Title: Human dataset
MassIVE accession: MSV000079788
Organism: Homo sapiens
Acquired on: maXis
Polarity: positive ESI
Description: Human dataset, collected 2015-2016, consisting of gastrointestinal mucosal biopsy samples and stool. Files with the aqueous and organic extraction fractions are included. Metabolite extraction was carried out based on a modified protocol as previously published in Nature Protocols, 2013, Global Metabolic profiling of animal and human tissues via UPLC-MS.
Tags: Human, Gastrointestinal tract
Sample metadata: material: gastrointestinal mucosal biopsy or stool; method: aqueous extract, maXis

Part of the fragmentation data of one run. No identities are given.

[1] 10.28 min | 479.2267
113.000/3,150.950/2
156.966/4,168.957/2
169.024/5,170.033/2
173.030/1,177.107/2
187.037/2,196.989/2
207.263/2,289.842/2
365.299/5,366.307/2
374.701/1,383.171/2
396.076/2,447.227/2
455.786/2,476.281/2
477.564/2,479.228/100

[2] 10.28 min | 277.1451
117.069/8,121.029/8
125.091/8,126.983/8
131.088/8,133.108/8
133.921/10,149.023/100
150.021/8,151.944/9
153.982/8,156.889/8
157.887/8,160.961/8
160.989/12,168.956/14
169.055/8,174.902/9
176.924/9,186.969/12
187.938/9,201.043/9

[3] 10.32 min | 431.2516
84.120/7,94.991/6
95.063/9,103.019/10
109.102/6,113.000/82
114.003/11,115.009/6
139.039/7,145.068/12
147.045/9,155.875/7
169.025/100,191.009/10
221.079/6,231.130/7
233.121/11,239.096/6
289.250/7,316.372/7
338.218/8,431.251/17

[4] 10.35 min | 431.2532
109.099/7,112.999/58
123.113/6,133.974/11
145.070/8,151.023/10
155.010/6,156.996/6
169.025/100,170.027/7
170.999/11,173.131/11
175.070/6,187.035/7
191.008/7,191.069/8
286.135/7,289.795/7
301.811/7,342.264/6
354.129/6,431.252/24

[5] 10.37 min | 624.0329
475.993/3,477.988/6
540.005/13,558.016/5
622.029/100

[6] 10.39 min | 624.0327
393.968/3,477.988/4
540.005/11,558.016/3
622.029/100

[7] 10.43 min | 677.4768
123.034/7,146.070/6
153.091/6,155.008/7
156.964/6,166.085/6
184.074/13,186.079/6
188.034/7,210.183/7
213.087/6,213.133/6
270.779/7,271.076/6
341.312/8,359.185/6
458.195/6,479.236/8
526.296/6,573.150/6
667.423/6,677.477/100

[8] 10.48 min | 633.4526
102.070/7,146.092/9
155.094/9,160.040/7
183.175/9,184.067/9
250.938/7,301.139/10
304.892/7,313.906/7
333.121/9,334.145/7
355.151/9,403.200/8
447.216/8,452.181/8
497.264/27,498.305/7
586.872/8,589.499/8
626.107/7,633.454/100

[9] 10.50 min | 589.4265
138.049/5,144.073/5
183.006/5,201.049/5
207.993/5,244.949/6
281.160/5,301.897/5
304.256/7,310.863/5
314.981/5,400.224/5
452.186/5,453.236/8
459.217/5,475.279/5
481.250/6,509.212/6
528.234/6,529.209/6
559.054/6,589.426/100

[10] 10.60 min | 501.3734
156.960/5,169.027/11
171.108/4,186.969/4
187.029/4,209.012/5
239.094/4,243.131/4
258.975/4,280.098/4
312.042/5,346.920/4
349.197/4,365.307/4
367.319/7,416.727/4
456.236/4,456.767/4
486.191/4,498.261/4
499.246/4,501.373/100

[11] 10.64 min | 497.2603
124.937/16,129.088/9
156.965/66,157.972/10
168.048/8,169.025/11
184.072/13,203.945/8
212.987/19,261.023/8
291.896/9,311.056/8
361.204/9,367.326/11
368.322/11,411.219/10
465.237/53,465.305/9
479.812/9,494.341/9
495.243/9,497.259/100

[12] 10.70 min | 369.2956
116.983/9,118.922/9
124.119/12,133.071/12
134.983/9,140.008/9
140.986/10,142.003/9
154.924/15,167.065/9
173.988/9,190.100/9
219.018/9,229.194/9
236.067/32,245.029/11
252.076/9,285.010/9
285.792/9,327.183/9
336.916/10,369.297/100

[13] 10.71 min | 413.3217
93.070/5,113.002/7
139.015/5,150.949/6
153.000/5,154.936/5
186.976/5,198.996/6
213.987/5,231.117/4
233.894/5,237.122/4
243.950/5,253.097/5
268.090/4,293.158/5
311.196/8,339.225/8
366.261/5,370.167/4
376.313/12,413.321/100

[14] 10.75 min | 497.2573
104.108/12,113.000/11
156.964/29,168.057/15
174.978/12,198.949/11
203.991/11,211.032/13
212.991/12,218.254/11
219.215/17,270.946/10
325.732/12,329.081/11
349.078/11,367.319/15
458.216/12,461.341/11
465.230/36,466.239/24
466.275/12,497.256/100

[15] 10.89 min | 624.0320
477.987/6,540.005/12
558.014/4,622.028/100

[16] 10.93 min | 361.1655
130.998/71,138.979/35
140.985/72,142.979/39
142.998/56,150.979/53
151.005/66,154.999/100
156.997/47,165.021/44
167.001/72,170.992/95
174.986/38,176.990/36
177.023/76,181.018/39
185.009/91,189.003/61
191.008/42,193.051/41
222.998/38,223.025/46

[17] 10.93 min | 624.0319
393.968/3,477.988/5
540.004/11,558.015/4
622.028/100

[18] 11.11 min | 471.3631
49.902/8,95.081/8
111.116/8,113.001/17
133.087/9,169.025/28
182.029/10,185.118/9
200.871/9,238.990/9
248.131/10,248.194/9
251.096/9,253.163/8
337.208/14,341.308/22
380.235/9,417.742/8
425.854/9,451.130/8
457.880/8,471.364/100

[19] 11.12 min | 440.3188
80.084/6,94.990/8
96.995/5,113.000/100
114.003/7,115.000/6
136.997/5,139.018/5
140.081/7,167.032/6
169.025/68,170.027/15
174.993/7,175.138/7
211.058/6,222.909/6
312.696/6,327.286/6
327.318/6,329.940/6
358.007/6,404.375/7

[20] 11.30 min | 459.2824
113.057/6,115.005/6
133.101/6,134.980/13
135.113/6,135.979/6
149.847/6,152.054/10
156.011/6,169.024/19
178.015/6,183.781/6
191.007/49,217.034/6
218.915/6,221.144/6
258.072/6,271.080/11
321.174/7,365.299/25
367.325/8,459.283/100

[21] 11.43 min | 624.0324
393.970/3,475.991/3
477.988/5,540.005/11
558.015/4,622.029/100

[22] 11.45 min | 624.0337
393.969/3,475.992/3
477.987/6,540.004/13
558.015/4,622.028/100

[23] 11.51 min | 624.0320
393.969/3,475.991/3
477.987/5,540.005/11
558.015/4,622.029/100

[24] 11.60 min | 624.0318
393.969/3,477.988/4
540.004/11,558.015/4
622.029/100

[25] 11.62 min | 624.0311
393.968/3,477.987/4
540.005/11,558.014/4
622.029/100

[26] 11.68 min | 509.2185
113.000/2,116.037/2
148.083/2,150.944/2
153.027/2,177.016/2
184.939/2,233.114/2
249.068/2,258.891/2
288.949/2,325.782/3
333.822/2,339.171/2
341.297/2,353.198/2
353.273/3,357.263/3
382.852/2,389.304/2
395.356/4,509.220/100

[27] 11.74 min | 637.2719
147.109/11,161.124/5
189.157/3,199.017/3
239.032/12,295.092/6
337.007/49,338.010/5
351.156/4,393.065/41
393.141/5,394.071/7
394.116/4,413.029/3
449.122/4,469.095/13
525.153/31,526.154/17
581.212/100,582.216/30
583.215/6,637.272/33

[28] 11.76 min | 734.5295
101.053/4,101.068/9
124.994/4,178.186/5
184.064/100,185.069/4
313.137/4,321.219/6
330.400/4,336.155/4
372.777/4,410.807/4
416.788/4,457.105/4
463.810/4,594.020/4
622.000/4,626.275/4
636.359/4,648.323/4
731.438/4,732.536/4

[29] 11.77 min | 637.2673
147.109/11,163.005/3
239.033/7,260.975/3
337.003/52,338.007/7
355.009/4,393.062/47
394.064/10,469.089/12
470.090/4,525.148/42
526.151/13,527.153/3
581.208/100,582.211/37
583.211/5,637.267/39

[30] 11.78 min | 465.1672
104.019/14,112.993/22
121.092/12,135.003/14
169.016/36,170.021/14
174.984/16,184.877/12
201.144/11,206.976/14
225.901/13,257.832/15
270.979/12,292.964/14
294.294/12,335.071/12
349.207/12,356.157/15
362.030/12,363.893/12
462.275/13,465.168/100

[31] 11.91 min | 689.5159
134.086/12,184.071/10
199.005/12,251.146/10
273.031/10,302.219/12
324.911/11,337.898/11
365.170/11,387.886/10
393.978/10,416.711/11
447.027/10,477.907/15
478.330/15,519.152/11
539.993/15,581.295/10
582.599/10,657.386/10
667.876/12,689.516/100

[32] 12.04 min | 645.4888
102.066/17,129.100/12
132.048/18,151.991/14
170.999/14,176.150/12
197.988/15,199.022/16
200.004/14,276.854/14
296.921/13,301.204/14
328.735/15,329.882/13
413.815/12,440.244/15
449.708/15,472.262/12
475.306/13,547.645/12
643.501/23,645.488/100

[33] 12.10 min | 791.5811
98.983/11,124.997/14
184.073/75,184.104/10
185.074/34,197.050/15
223.170/10,247.215/12
256.129/12,261.167/12
265.248/14,265.286/12
268.265/12,280.970/13
301.142/11,312.973/13
393.303/11,515.237/11
605.543/55,641.360/11
677.382/11,791.583/100

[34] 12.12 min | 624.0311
393.969/3,455.984/4
475.992/3,477.988/6
540.005/11,558.015/5
622.028/100

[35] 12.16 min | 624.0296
475.989/3,477.986/5
540.003/13,558.013/4
622.026/100

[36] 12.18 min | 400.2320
115.962/100,116.968/49
117.961/44,118.963/24
119.955/18,126.957/17
137.992/17,161.967/16
172.133/16,177.983/28
206.019/15,207.952/15
229.925/22,247.931/18
271.085/17,288.971/16
311.942/18,331.951/27
333.940/15,337.987/38
376.961/26,397.961/22

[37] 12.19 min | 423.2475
130.999/33,140.996/31
152.996/31,155.034/33
158.993/71,160.988/37
167.035/29,169.026/31
170.993/36,173.009/87
174.988/67,177.005/33
184.984/48,185.009/49
186.977/37,187.003/35
187.024/43,189.004/100
195.065/30,199.001/34
341.195/80,359.206/55

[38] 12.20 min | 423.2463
116.974/27,142.999/29
155.033/26,156.977/33
158.994/52,160.986/28
167.034/32,170.993/63
171.997/38,173.008/66
174.988/69,177.001/32
181.049/41,184.983/42
185.009/42,186.981/37
189.004/100,199.000/28
199.023/54,341.194/43
359.203/47,361.202/33

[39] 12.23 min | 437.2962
111.119/10,112.998/100
128.983/10,132.006/13
141.944/10,165.943/9
168.953/11,169.023/74
170.027/10,173.005/9
196.985/10,198.997/10
217.046/9,236.181/10
241.078/10,254.114/9
266.279/10,277.063/10
311.148/18,320.783/12
331.227/10,435.312/11

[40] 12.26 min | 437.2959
72.886/12,95.085/10
98.950/10,112.087/11
112.999/100,128.952/11
137.001/12,155.013/12
169.024/81,183.973/11
184.981/12,191.097/11
193.011/11,203.047/13
228.065/10,294.801/10
311.144/11,313.170/18
328.187/10,332.182/11
333.153/18,395.186/12

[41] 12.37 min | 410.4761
123.005/8,129.106/10
159.001/9,166.067/10
182.063/8,182.087/9
184.073/10,187.007/8
199.024/19,211.069/9
212.049/8,213.049/8
214.253/14,215.269/8
242.288/13,253.088/10
255.141/9,264.279/10
271.981/9,350.206/9
387.281/8,410.476/100

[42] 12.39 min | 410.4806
115.967/9,145.021/11
147.015/10,151.014/10
152.995/11,153.031/10
156.016/10,171.016/10
175.001/10,184.079/21
195.145/10,214.261/17
217.034/10,242.290/15
253.078/10,256.961/11
295.280/11,307.304/10
343.178/10,385.367/10
408.272/10,410.482/100

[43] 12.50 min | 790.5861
80.939/7,125.009/6
163.159/6,184.080/100
184.897/7,185.082/12
186.085/9,267.284/7
268.285/6,279.015/6
282.903/6,299.936/6
341.318/7,344.188/6
354.296/7,478.760/7
496.772/6,603.569/8
605.572/40,606.571/18
786.609/8,787.638/7

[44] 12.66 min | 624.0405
393.974/3,475.998/3
477.993/5,540.011/12
558.021/4,622.036/100

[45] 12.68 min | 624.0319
331.954/3,393.970/4
413.976/3,455.986/4
475.993/4,477.988/6
540.004/15,558.016/4
622.028/100

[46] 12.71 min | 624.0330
393.970/4,475.991/3
477.988/7,540.006/13
558.015/4,622.028/100

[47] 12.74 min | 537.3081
100.053/10,101.068/12
138.135/10,143.090/10
165.177/13,218.953/11
219.077/12,264.268/22
265.275/16,266.173/14
287.202/13,296.975/13
325.349/11,329.240/13
339.021/10,403.720/11
475.846/14,485.748/11
518.324/11,535.331/20
535.530/11,537.309/100

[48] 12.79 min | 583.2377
123.116/2,145.068/2
167.035/2,167.089/2
223.093/2,232.110/2
233.126/2,306.954/2
307.153/2,334.181/2
366.893/2,375.880/2
381.252/2,398.179/2
416.143/2,456.979/2
459.149/3,485.985/2
498.372/2,558.011/7
580.349/3,583.237/100

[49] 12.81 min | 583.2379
101.040/4,146.068/4
159.116/5,162.904/5
170.215/5,219.878/5
247.243/4,279.015/4
282.051/5,287.937/5
302.215/5,329.117/4
356.272/4,393.969/5
407.812/4,475.950/5
489.040/4,552.662/5
558.018/11,558.744/5
580.358/4,583.237/100

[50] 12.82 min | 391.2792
52.055/9,116.983/9
121.031/8,124.028/7
147.112/7,149.022/100
150.025/17,159.116/8
165.001/8,167.034/11
169.019/9,177.125/8
185.013/7,191.168/8
219.839/7,261.891/7
265.276/7,303.876/10
321.891/8,347.213/9
347.261/8,389.337/11

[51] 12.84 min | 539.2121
135.120/5,142.031/5
147.044/9,157.086/5
171.072/6,183.046/5
184.891/5,219.009/5
264.264/7,265.260/5
285.829/5,294.944/6
300.978/5,325.062/5
374.220/5,397.358/5
428.076/5,481.257/5
500.420/6,536.660/5
537.049/5,539.211/100

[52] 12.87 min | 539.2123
118.969/7,149.043/7
183.063/7,190.100/6
195.062/6,264.269/10
264.315/8,266.271/7
267.970/6,271.781/9
284.822/7,285.943/6
324.006/7,364.229/7
365.033/7,389.768/7
396.800/9,415.243/6
497.271/7,499.298/8
537.340/7,539.213/100

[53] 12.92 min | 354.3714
78.926/7,81.051/6
99.968/5,102.090/5
116.105/8,124.997/5
134.974/6,149.055/6
158.147/5,162.924/7
173.171/6,175.992/6
181.155/6,184.072/24
185.074/5,199.002/5
205.097/5,284.293/36
285.297/10,286.295/6
312.320/6,354.371/100

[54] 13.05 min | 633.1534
156.065/12,165.020/12
166.105/14,169.085/14
180.120/13,207.036/21
223.064/15,224.059/12
285.015/21,286.999/12
299.065/13,300.844/12
301.060/20,357.068/26
358.072/16,361.023/18
366.888/12,374.108/15
394.198/13,631.476/13
631.513/13,633.155/100

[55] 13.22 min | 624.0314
393.968/3,455.986/3
475.993/4,477.989/6
540.006/14,558.015/5
622.029/100

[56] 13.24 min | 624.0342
393.971/4,455.986/3
475.994/4,477.990/5
540.007/13,558.017/5
622.030/100

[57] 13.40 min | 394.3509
134.098/14,135.101/1
322.256/2,323.263/3
324.265/1,394.351/100

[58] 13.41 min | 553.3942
131.074/10,190.901/11
214.127/8,233.983/8
244.851/8,264.215/9
269.188/8,298.306/9
300.287/9,312.057/8
312.168/8,313.183/100
314.188/37,314.262/8
315.190/21,316.193/8
376.146/8,522.388/9
550.631/13,551.368/9
551.440/8,553.396/50

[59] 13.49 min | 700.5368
93.073/15,95.090/7
112.086/7,119.091/7
245.236/9,246.236/8
266.293/8,279.277/12
307.298/8,328.254/7
337.277/100,338.281/27
364.268/26,367.105/7
390.006/7,420.293/8
438.301/7,453.112/9
559.523/14,587.504/7
645.470/8,698.492/15

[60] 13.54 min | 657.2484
116.051/10,144.913/9
153.089/10,176.064/10
188.103/10,195.069/12
241.245/11,256.104/12
265.992/12,279.018/11
285.806/11,289.061/10
323.255/11,327.820/10
347.780/10,352.261/11
357.703/10,398.139/10
506.977/10,616.156/12
616.201/10,657.253/100

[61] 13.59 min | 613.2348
124.087/4,133.026/4
147.051/4,151.038/5
172.117/4,189.093/4
191.090/4,205.192/5
270.964/4,328.986/4
329.192/4,376.172/4
403.232/5,427.159/4
490.980/4,505.215/4
557.160/6,562.476/4
563.240/5,566.424/4
610.420/4,613.236/100

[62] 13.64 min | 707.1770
184.074/40,184.104/8
223.067/14,225.043/23
281.053/9,287.008/8
288.012/9,299.071/15
300.068/11,301.066/12
343.018/9,355.077/11
356.077/17,357.069/12
360.034/9,361.033/11
371.103/9,429.098/8
447.120/11,704.790/13
705.492/8,707.178/100

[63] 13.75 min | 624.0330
393.969/4,477.988/5
540.004/13,558.015/5
622.028/100,624.032/3
